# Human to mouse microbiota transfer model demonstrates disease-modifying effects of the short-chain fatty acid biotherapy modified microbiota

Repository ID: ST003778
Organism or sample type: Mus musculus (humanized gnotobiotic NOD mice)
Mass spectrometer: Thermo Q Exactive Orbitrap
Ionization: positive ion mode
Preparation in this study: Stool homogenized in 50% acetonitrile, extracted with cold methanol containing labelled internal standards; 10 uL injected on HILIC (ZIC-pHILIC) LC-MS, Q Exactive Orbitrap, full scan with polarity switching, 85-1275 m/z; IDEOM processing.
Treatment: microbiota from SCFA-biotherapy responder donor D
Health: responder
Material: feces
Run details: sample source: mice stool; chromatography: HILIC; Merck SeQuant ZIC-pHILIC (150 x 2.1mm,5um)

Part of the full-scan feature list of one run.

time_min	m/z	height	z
3.40	383.3319	1.4e6	-
3.40	311.2380	1.2e6	-
3.40	480.3756	1.1e6	-
3.40	664.4965	1.1e6	-
3.42	245.2268	3.0e6	-
3.42	455.2788	2.8e6	1
3.42	467.2768	2.8e6	-
3.42	396.3115	2.6e6	-
3.42	423.3286	2.2e6	-
3.42	264.2408	2.2e6	-
3.42	462.3610	2.0e6	-
3.42	417.3371	1.7e6	-
3.42	447.3478	1.5e6	-
3.42	947.5311	1.3e6	-
3.42	402.1713	1.1e6	-
3.43	537.2851	1.9e6	-
3.43	837.6625	1.1e6	-
3.43	449.3639	9.9e5	-
3.45	680.5176	2.2e6	-
3.45	443.3526	1.8e6	-
3.45	441.3372	1.7e6	-
3.45	364.2854	1.3e6	-
3.45	509.2896	1.1e6	-
3.45	533.0060	1.1e6	-
3.45	313.2744	1.1e6	-
3.46	394.2953	4.5e6	1
3.46	377.2675	4.5e6	-
3.46	411.1951	3.5e6	1
3.46	485.2882	2.7e6	1
3.46	329.2492	2.6e6	-
3.46	375.3302	1.7e6	-
3.46	379.2849	1.7e6	-
3.46	849.4739	1.6e6	-
3.46	598.3346	1.3e6	-
3.46	232.1418	1.0e6	-
3.48	319.3041	2.8e6	-
3.48	265.2533	2.3e6	-
3.48	282.2517	2.2e6	-
3.48	397.2159	1.9e6	-
3.48	301.2748	1.8e6	-
3.48	732.5578	1.5e6	-
3.48	475.3421	1.3e6	-
3.48	768.4764	1.2e6	-
3.48	389.3079	1.1e6	-
3.48	335.2586	1.1e6	-
3.48	358.3016	1.1e6	-
3.48	344.2802	9.6e5	-
3.49	380.1897	3.1e6	1
3.49	378.2664	2.6e6	-
3.49	288.2539	1.9e6	-
3.49	836.6583	1.6e6	-
3.49	365.2688	1.4e6	-
3.49	375.2527	1.2e6	-
3.49	411.3266	9.7e5	-
3.51	312.2539	4.8e6	1
3.51	366.1738	1.6e6	-
3.51	392.2806	1.4e6	-
3.51	455.3169	1.3e6	-
3.51	336.2540	1.1e6	-
3.51	710.5758	1.1e6	-
3.52	351.2531	5.1e6	-
3.52	317.2882	3.4e6	-
3.52	300.2625	2.9e6	-
3.52	315.2712	2.4e6	-
3.52	380.1527	2.2e6	-
3.52	301.2164	1.8e6	-
3.52	325.2378	1.5e6	-
3.52	382.2047	1.2e6	-
3.52	525.3093	1.2e6	-
3.52	494.3857	1.0e6	-
3.52	255.2323	9.7e5	-
3.54	526.3142	2.1e6	-
3.54	380.2811	1.8e6	-
3.54	298.2738	1.4e6	-
3.54	391.3215	1.2e6	-
3.54	838.6715	1.1e6	-
3.55	379.1729	2.1e6	-
3.55	371.2790	1.6e6	-
3.55	746.4646	1.6e6	-
3.57	199.1699	2.3e6	-
3.57	343.2275	2.0e6	-
3.57	401.2680	1.8e6	-
3.57	326.3059	1.5e6	-
3.57	441.2629	1.4e6	-
3.57	474.3012	1.3e6	3
3.57	203.1434	1.3e6	-
3.58	695.3078	3.3e6	-
3.58	393.2859	3.2e6	-
3.58	597.3293	3.0e6	-
3.58	488.2754	2.0e6	-
3.58	478.3557	1.4e6	-
3.58	439.3229	1.2e6	-
3.58	259.2059	1.2e6	-
3.58	790.4911	1.2e6	2
3.58	325.2163	9.9e5	-
3.60	328.2503	3.2e6	-
3.60	946.5290	2.0e6	-
3.60	545.3350	1.9e6	1
3.60	155.1070	1.3e6	-
3.60	436.3053	1.2e6	-
3.60	95.0859	1.0e6	-
3.61	432.2387	4.2e6	1
3.61	236.1732	4.1e6	-
3.61	296.2587	1.4e6	-
3.61	364.3426	9.7e5	-
3.63	386.2908	1.7e6	1
3.63	477.3575	1.4e6	-
3.63	251.2009	1.3e6	-
3.63	660.5058	1.3e6	-
3.65	384.1843	3.1e6	1
3.65	173.1177	1.3e6	-
3.66	149.0237	1.6e6	-
3.66	492.2990	1.3e6	-
3.66	123.1170	1.2e6	-
3.68	399.1975	3.5e6	1
3.68	234.1577	3.1e6	-
3.68	277.1809	2.3e6	-
3.68	416.2551	1.9e6	-
3.68	680.4259	1.9e6	2
3.68	159.0656	1.2e6	-
3.68	417.2982	1.2e6	-
3.68	355.2245	1.1e6	-
3.68	614.8873	1.1e6	-
3.68	476.3417	9.7e5	-
3.69	333.2832	3.3e6	-
3.69	275.2009	2.6e6	-
3.69	547.3505	1.9e6	-
3.69	696.3114	1.7e6	-
3.69	443.3179	1.5e6	-
3.69	514.3688	1.3e6	-
3.69	615.3395	1.1e6	-
3.69	694.5441	1.0e6	-
3.69	404.2554	1.0e6	-
3.71	313.2379	4.9e6	1
3.71	236.1134	4.5e6	-
3.71	261.2217	3.1e6	1
3.71	418.1662	1.7e6	-
3.71	555.2826	1.5e6	-
3.71	488.2400	1.3e6	-
3.71	259.1908	1.3e6	-
3.71	459.3123	1.1e6	-
3.71	344.2428	9.8e5	-
3.71	376.2569	9.7e5	-
3.72	410.1638	3.7e6	1
3.72	369.2631	2.1e6	-
3.72	415.2116	2.1e6	-
3.72	614.3858	1.7e6	-
3.72	658.4120	1.7e6	-
3.72	392.2540	1.5e6	-
3.72	109.1014	1.5e6	-
3.72	456.3196	1.4e6	-
3.72	394.2599	1.2e6	-
3.72	367.2481	1.2e6	-
3.72	558.3992	1.1e6	-
3.74	295.1915	2.9e6	-
3.74	599.3730	1.5e6	-
3.74	577.3686	1.4e6	-
3.74	746.9662	1.4e6	-
3.74	354.1737	1.4e6	-
3.74	313.2013	1.4e6	-
3.74	582.3441	1.3e6	-
3.74	724.9534	1.3e6	-
3.74	450.3599	1.0e6	-
3.74	441.2611	9.7e5	-
3.75	396.1480	4.1e6	-
3.75	334.2962	2.8e6	-
3.75	388.3065	2.8e6	-
3.75	592.3730	1.4e6	-
3.75	352.2552	1.3e6	-
3.75	503.6550	1.1e6	-
3.75	460.2433	1.1e6	-
3.77	501.3081	1.7e6	-
3.77	474.3615	1.6e6	-
3.77	361.2379	1.4e6	-
3.77	702.9401	1.4e6	-
3.78	382.1684	1.7e6	-
3.78	337.2131	1.6e6	-
3.78	345.2426	1.6e6	-
3.78	557.2970	1.5e6	-
3.78	647.5102	1.4e6	-
3.78	696.5419	1.3e6	-
3.78	223.0970	1.1e6	-
3.80	550.3427	2.9e6	-
3.80	469.3318	2.8e6	-
3.80	553.3398	2.7e6	-
3.80	702.4009	2.6e6	1
3.80	326.2330	2.1e6	-
3.80	542.4065	9.7e5	-
3.81	287.2223	3.3e6	-
3.81	498.2839	2.3e6	-
3.81	269.2118	1.9e6	-
3.81	445.2902	1.6e6	-
3.81	319.1908	1.5e6	-
3.81	397.1518	1.4e6	-
3.81	473.3271	1.4e6	-
3.81	223.1698	1.3e6	-
3.83	484.2675	4.2e6	-
3.83	358.2704	3.3e6	-
3.83	614.8875	1.1e6	-
3.84	636.4003	1.5e6	2
